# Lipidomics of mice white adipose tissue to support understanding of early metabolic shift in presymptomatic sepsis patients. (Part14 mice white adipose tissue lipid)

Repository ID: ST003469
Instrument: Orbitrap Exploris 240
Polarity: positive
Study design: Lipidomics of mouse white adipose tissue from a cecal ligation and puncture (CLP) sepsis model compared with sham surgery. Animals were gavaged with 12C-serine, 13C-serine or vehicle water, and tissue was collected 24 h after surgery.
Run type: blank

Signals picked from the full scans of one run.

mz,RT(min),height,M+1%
792.572,20.03,6.4e4,-
877.534,20.03,5.5e4,-
406.389,20.03,5.4e4,-
385.179,20.04,5.5e4,-
856.971,20.04,5.3e4,-
775.066,20.04,5.1e4,-
777.071,20.04,5.0e4,-
812.596,20.05,6.3e4,-
728.535,20.05,6.0e4,-
865.529,20.05,5.4e4,-
855.970,20.05,5.3e4,-
753.561,20.06,1.1e5,-
624.138,20.06,8.9e4,-
661.495,20.06,7.5e4,-
991.735,20.06,6.9e4,-
875.986,20.06,5.3e4,-
745.456,20.07,6.4e4,-
767.562,20.07,5.5e4,-
1041.635,20.07,4.8e4,-
985.231,20.08,1.1e5,-
953.041,20.08,7.2e4,-
788.682,20.08,5.5e4,-
759.672,20.09,6.7e4,-
410.856,20.09,5.0e4,-
659.515,20.09,4.8e4,-
760.058,20.10,4.9e4,-
894.999,20.12,8.0e4,-
513.843,20.12,6.3e4,-
755.553,20.12,5.4e4,-
731.036,20.12,5.0e4,-
808.592,20.12,4.8e4,-
674.504,20.13,7.6e4,-
777.235,20.13,6.8e4,-
701.409,20.13,6.6e4,-
571.429,20.13,5.7e4,-
673.414,20.13,5.0e4,-
385.179,20.13,4.8e4,-
983.716,20.14,6.8e4,-
543.842,20.14,6.7e4,-
801.587,20.14,6.5e4,-
631.393,20.14,6.2e4,-
914.679,20.14,6.0e4,-
741.544,20.14,5.6e4,-
285.928,20.14,5.5e4,-
735.538,20.14,5.3e4,126
321.264,20.14,5.3e4,-
826.604,20.14,5.2e4,-
972.389,20.14,5.0e4,-
762.560,20.15,8.0e4,-
578.437,20.15,7.1e4,-
607.959,20.15,6.2e4,-
789.482,20.15,5.8e4,-
920.558,20.15,5.8e4,-
1158.854,20.15,5.5e4,114
559.425,20.15,5.4e4,-
719.538,20.15,5.4e4,-
806.594,20.16,9.0e4,-
673.495,20.16,6.4e4,-
430.389,20.16,6.0e4,-
245.129,20.16,5.0e4,-
587.868,20.16,4.9e4,-
623.804,20.18,8.0e4,-
768.564,20.18,5.1e4,-
1217.901,20.18,5.0e4,-
652.412,20.18,4.9e4,-
743.546,20.19,8.6e4,-
688.520,20.19,7.8e4,-
855.969,20.19,6.0e4,-
723.582,20.19,5.7e4,-
304.895,20.19,4.8e4,-
849.519,20.20,1.1e5,-
835.617,20.20,9.3e4,-
1008.734,20.20,7.3e4,-
615.454,20.20,6.9e4,-
477.302,20.20,5.9e4,-
469.296,20.20,5.8e4,-
1048.802,20.20,5.6e4,-
238.099,20.20,5.4e4,-
876.639,20.20,5.3e4,-
720.874,20.21,1.2e5,-
956.210,20.21,1.1e5,-
934.682,20.21,7.4e4,-
658.477,20.21,6.0e4,-
701.527,20.23,1.5e5,-
595.372,20.23,5.1e4,-
848.628,20.24,7.0e4,-
659.481,20.24,6.4e4,-
529.414,20.24,6.2e4,-
1068.647,20.24,5.6e4,-
891.650,20.24,5.5e4,-
732.447,20.24,5.1e4,-
760.545,20.25,6.0e4,-
604.791,20.25,5.7e4,-
363.944,20.25,5.4e4,-
492.884,20.25,5.3e4,-
717.521,20.25,5.0e4,-
609.881,20.25,4.8e4,-
357.147,20.26,9.6e4,-
927.689,20.26,8.6e4,-
1130.335,20.26,7.1e4,-
1021.701,20.26,4.9e4,-
300.202,20.26,4.9e4,-
636.980,20.27,6.4e4,-
864.634,20.27,6.4e4,-
1071.791,20.27,6.3e4,-
785.578,20.27,6.2e4,-
463.130,20.27,6.1e4,-
796.086,20.27,6.0e4,-
601.472,20.27,5.4e4,-
673.414,20.27,5.3e4,-
861.631,20.27,5.3e4,-
719.290,20.27,5.2e4,-
796.583,20.28,1.2e5,-
788.578,20.28,7.0e4,-
779.578,20.29,7.5e4,-
894.663,20.29,6.6e4,123
682.514,20.29,6.5e4,-
855.970,20.30,8.0e4,-
832.602,20.30,6.8e4,-
652.412,20.30,5.1e4,-
806.592,20.31,7.8e4,-
425.364,20.31,6.2e4,-
1063.785,20.31,6.2e4,-
573.440,20.31,5.8e4,-
485.388,20.31,5.5e4,-
643.819,20.31,5.4e4,-
775.689,20.32,5.7e4,-
792.577,20.32,5.7e4,-
769.565,20.32,5.2e4,-
908.671,20.32,4.8e4,-
837.622,20.32,4.8e4,-
211.144,20.33,1.5e5,-
837.291,20.33,9.8e4,-
662.498,20.33,9.5e4,-
811.604,20.33,8.7e4,-
812.597,20.33,8.2e4,-
777.236,20.33,6.0e4,-
333.300,20.33,5.9e4,-
553.407,20.33,5.1e4,-
402.358,20.33,5.1e4,-
762.892,20.35,6.5e4,-
624.236,20.35,5.2e4,-
1008.731,20.36,5.9e4,-
953.042,20.36,4.9e4,-
301.141,20.37,9.4e4,-
585.443,20.37,7.6e4,-
756.557,20.37,7.3e4,-
557.348,20.37,5.6e4,-
521.829,20.37,5.0e4,-
554.176,20.37,4.9e4,-
643.151,20.38,8.1e4,-
809.592,20.38,6.7e4,-
1080.793,20.38,5.8e4,-
445.346,20.38,5.2e4,-
762.560,20.39,8.2e4,-
279.159,20.39,7.1e4,-
794.582,20.39,5.6e4,-
537.535,20.39,4.9e4,-
656.495,20.39,4.7e4,-
984.727,20.40,1.1e5,-
817.276,20.40,9.0e4,-
469.296,20.40,6.1e4,-
983.714,20.40,5.2e4,-
515.892,20.40,5.1e4,-
867.633,20.40,4.7e4,-
609.882,20.40,4.7e4,-
803.589,20.41,8.9e4,-
757.556,20.41,8.1e4,-
477.302,20.41,7.0e4,-
879.647,20.41,6.1e4,-
663.166,20.41,5.8e4,-
813.593,20.41,5.7e4,-
410.856,20.41,5.0e4,-
700.519,20.42,7.0e4,-
876.643,20.42,6.5e4,-
695.522,20.42,6.2e4,-
643.819,20.42,6.1e4,-
1048.802,20.42,5.7e4,-
740.883,20.42,5.1e4,-
492.405,20.42,4.9e4,-
718.530,20.43,7.6e4,-
891.648,20.43,5.7e4,-
363.310,20.43,5.6e4,-
730.533,20.44,1.1e5,-
1043.772,20.44,6.2e4,-
251.000,20.44,5.2e4,-
770.565,20.46,8.2e4,-
607.960,20.46,6.7e4,-
701.409,20.46,5.4e4,-
832.608,20.47,9.9e4,-
749.548,20.47,9.0e4,-
659.480,20.47,6.8e4,-
568.348,20.47,6.2e4,-
757.648,20.47,5.7e4,-
1013.750,20.48,8.8e4,-
775.565,20.48,8.8e4,-
711.398,20.48,6.4e4,-
522.204,20.48,4.9e4,-
836.623,20.49,7.8e4,-
772.569,20.49,7.4e4,-
